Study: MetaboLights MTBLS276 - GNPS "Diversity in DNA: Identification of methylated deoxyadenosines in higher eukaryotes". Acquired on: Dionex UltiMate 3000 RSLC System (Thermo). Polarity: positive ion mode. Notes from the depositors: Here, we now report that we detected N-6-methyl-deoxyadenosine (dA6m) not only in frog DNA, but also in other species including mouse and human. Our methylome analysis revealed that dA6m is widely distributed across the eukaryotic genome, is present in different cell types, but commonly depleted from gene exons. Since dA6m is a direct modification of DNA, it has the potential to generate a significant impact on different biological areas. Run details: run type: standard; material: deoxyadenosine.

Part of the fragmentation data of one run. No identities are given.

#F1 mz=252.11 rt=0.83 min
59.0492  7, 62.9818  5, 80.9478  45, 90.9766  6, 97.9912  13, 146.0809  5, 158.0125  7, 178.0388  13, 184.8897  8, 188.0232  42, 197.1173  5, 206.0332  100, 211.9271  15, 216.0182  6, 224.0446  8, 228.9132  5, 234.0289  35, 234.9520  53

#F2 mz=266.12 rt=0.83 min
57.0702  5, 80.9478  7, 89.0597  7, 90.9764  27, 129.9873  13, 144.0630  100, 145.0664  8, 150.0776  22, 164.0492  5, 178.0388  6, 198.0730  6, 206.0332  24, 219.9834  45, 220.9056  15, 224.8958  6, 228.0160  7, 237.9946  16, 242.9068  14

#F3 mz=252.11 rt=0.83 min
57.0700  4, 59.0494  7, 80.9479  41, 90.9765  5, 97.9915  6, 137.0942  4, 146.0815  12, 158.0132  4, 178.0387  13, 188.0227  49, 206.0337  100, 210.9688  5, 211.9274  21, 216.0191  7, 224.0442  16, 229.9380  4, 234.0281  28, 234.9516  77

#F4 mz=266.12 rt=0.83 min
57.0702  6, 73.0282  8, 80.9477  7, 89.0597  9, 90.9766  24, 129.9871  10, 133.0864  6, 144.0631  100, 150.0771  32, 164.0500  6, 194.0113  7, 206.0338  28, 219.9838  62, 220.9059  18, 224.8964  25, 228.0155  17, 237.9937  18, 242.9076  23

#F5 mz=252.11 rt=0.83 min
59.0493  10, 80.9477  19, 84.9596  5, 97.9914  6, 103.0387  4, 146.0814  5, 148.9765  4, 158.0119  5, 178.0384  11, 188.0226  34, 197.1161  5, 206.0333  80, 211.9274  25, 216.0168  5, 217.9319  5, 224.0438  11, 234.0280  24, 234.9517  100

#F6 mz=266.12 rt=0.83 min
73.0284  9, 80.9478  9, 89.0598  10, 90.9766  19, 133.0863  7, 144.0632  100, 150.0769  31, 202.8956  10, 206.0332  36, 219.9835  80, 220.9063  25, 221.9259  8, 224.8961  18, 228.0161  21, 230.9307  14, 237.9941  24, 238.9172  6, 242.9070  19

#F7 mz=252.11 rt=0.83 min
59.0493  4, 80.9477  8, 84.9597  3, 97.9912  7, 146.0814  6, 178.0390  6, 188.0230  28, 197.1171  6, 206.0335  60, 211.9271  22, 216.0186  6, 217.9315  7, 224.0447  3, 234.0281  19, 234.9516  100

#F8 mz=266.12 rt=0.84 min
73.0284  9, 89.0598  18, 90.9771  6, 133.0859  6, 144.0631  100, 150.0775  45, 164.0489  8, 178.0388  7, 202.8955  11, 206.0335  31, 219.9836  46, 220.9060  33, 221.9255  16, 224.8970  17, 228.0166  11, 230.9306  19, 237.9939  10, 242.9068  24

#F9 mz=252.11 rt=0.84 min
59.0493  3, 84.9596  3, 97.9912  7, 146.0814  6, 158.0124  3, 178.0390  6, 188.0227  25, 206.0336  52, 211.9274  20, 217.9316  3, 224.0445  8, 229.9385  7, 234.0280  17, 234.9515  100

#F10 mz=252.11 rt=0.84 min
59.0492  5, 97.9914  9, 146.0809  6, 158.0123  3, 188.0228  24, 206.0333  50, 211.9273  21, 216.0182  5, 226.9368  5, 234.0281  17, 234.9516  100

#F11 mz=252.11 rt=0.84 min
84.9597  5, 97.9913  6, 146.0811  7, 188.0229  20, 206.0336  50, 211.9273  19, 216.0178  5, 217.9323  5, 224.0442  5, 229.9382  7, 234.0286  14, 234.9516  100

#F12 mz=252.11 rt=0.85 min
97.9912  7, 146.0811  5, 188.0231  21, 206.0335  42, 211.9270  16, 216.0187  4, 224.0447  5, 234.0286  12, 234.9516  100

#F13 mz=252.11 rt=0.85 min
59.0493  5, 97.9912  6, 146.0810  5, 158.0126  4, 188.0226  20, 206.0335  44, 211.9278  16, 216.0174  4, 234.0287  15, 234.9517  100

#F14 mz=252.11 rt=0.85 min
59.0494  4, 146.0811  4, 178.0385  4, 188.0231  17, 197.1176  6, 206.0335  38, 211.9273  14, 224.0440  4, 234.0282  11, 234.0977  5, 234.9517  100

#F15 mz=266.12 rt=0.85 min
57.0701  12, 73.0283  12, 89.0596  32, 133.0856  12, 144.0632  28, 150.0774  100, 164.0499  12, 202.8959  11, 206.0335  41, 213.9358  12, 219.9844  26, 220.9064  42, 221.9243  12, 222.9418  14, 230.9290  56, 231.9471  14, 248.1124  51, 248.9409  41

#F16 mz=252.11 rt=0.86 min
59.0493  4, 97.9912  5, 146.0810  5, 158.0125  3, 188.0227  18, 206.0335  39, 211.9272  17, 224.0447  4, 228.0121  4, 229.9378  4, 234.0284  12, 234.9517  100

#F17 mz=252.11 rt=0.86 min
97.9912  5, 146.0813  5, 188.0230  22, 206.0334  42, 211.9274  17, 216.0180  5, 224.0442  5, 229.9375  5, 234.0283  17, 234.0963  5, 234.9517  100

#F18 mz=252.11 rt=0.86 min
97.9915  4, 146.0813  6, 178.0396  5, 188.0228  20, 206.0336  39, 211.9274  16, 224.0446  5, 228.0117  4, 234.0287  13, 234.0973  5, 234.9517  100

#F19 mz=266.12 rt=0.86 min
57.0702  11, 73.0284  12, 89.0597  21, 133.0857  8, 144.0631  27, 150.0775  65, 164.0505  8, 202.8956  22, 206.0340  32, 220.9058  39, 221.9249  25, 222.9419  11, 230.9297  44, 231.9476  10, 239.0442  7, 243.9195  8, 248.1126  100, 248.9403  35

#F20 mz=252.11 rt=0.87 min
97.9913  4, 146.0809  8, 188.0227  19, 206.0334  38, 211.9275  19, 216.0179  4, 216.0867  4, 224.0439  6, 234.0282  14, 234.0965  8, 234.9516  100

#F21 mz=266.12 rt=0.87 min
89.0596  10, 144.0630  19, 150.0775  53, 164.0497  11, 202.8956  18, 206.0338  22, 213.9357  8, 219.9845  8, 220.9067  32, 221.9254  25, 230.1037  11, 230.9304  36, 231.9265  8, 231.9474  17, 233.9140  8, 248.1126  100, 248.9403  34, 266.1219  11

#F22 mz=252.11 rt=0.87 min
97.9913  5, 146.0811  6, 158.0123  4, 188.0229  18, 206.0335  34, 211.9274  17, 216.0867  4, 229.9378  5, 234.0288  11, 234.0978  8, 234.9516  100

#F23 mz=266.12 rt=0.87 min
73.0282  7, 89.0597  16, 150.0775  60, 164.0506  7, 178.0394  7, 202.8957  8, 206.0338  29, 213.9361  6, 220.9065  26, 221.0341  7, 221.9251  18, 222.9413  16, 230.1029  6, 230.9301  23, 231.9472  8, 239.0454  7, 248.1130  100, 248.9411  23

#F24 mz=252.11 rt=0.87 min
97.9914  4, 146.0815  6, 158.0126  4, 188.0230  15, 206.0335  36, 211.9275  14, 216.0870  6, 224.0442  4, 229.9381  4, 234.0281  12, 234.0972  9, 234.9516  100

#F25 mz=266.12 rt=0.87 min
73.0285  8, 89.0594  15, 144.0634  7, 150.0773  47, 202.8956  7, 206.0338  22, 220.9062  33, 221.9247  26, 222.9417  6, 230.1020  9, 230.9299  36, 231.9254  6, 231.9476  7, 238.9179  6, 239.0449  14, 248.1124  100, 248.9407  24, 249.1160  8

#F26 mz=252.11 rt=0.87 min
59.0493  4, 90.0549  4, 97.9913  4, 146.0812  5, 188.0231  14, 197.1175  4, 206.0336  33, 211.9271  14, 216.0181  4, 216.0861  8, 224.0443  4, 234.0279  12, 234.0969  13, 234.9518  100

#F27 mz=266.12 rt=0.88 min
73.0284  9, 89.0594  9, 144.0633  8, 150.0773  57, 164.0499  8, 202.8948  6, 206.0335  23, 220.9058  21, 221.9242  28, 222.9223  6, 224.8966  6, 230.1024  25, 230.9303  41, 239.0441  9, 243.9253  8, 248.1127  100, 248.9410  25, 266.1216  7

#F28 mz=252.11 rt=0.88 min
90.0550  4, 104.0705  5, 146.0814  4, 188.0230  15, 206.0334  31, 211.9270  11, 216.0182  4, 216.0865  9, 234.0282  12, 234.0973  15, 234.9516  100

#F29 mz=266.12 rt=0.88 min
89.0596  10, 133.0862  7, 144.0635  8, 150.0776  52, 206.0337  29, 214.9709  7, 220.9064  29, 221.0332  8, 221.9244  17, 224.8977  6, 230.1032  11, 230.9289  37, 238.9182  8, 239.0442  19, 248.1127  100, 248.9404  25, 249.1163  9, 266.1238  17

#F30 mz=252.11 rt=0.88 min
90.0549  5, 102.0548  4, 146.0813  4, 188.0229  18, 188.0919  3, 206.0336  31, 211.9274  17, 216.0184  4, 216.0866  8, 229.9378  5, 234.0281  11, 234.0972  19, 234.9516  100
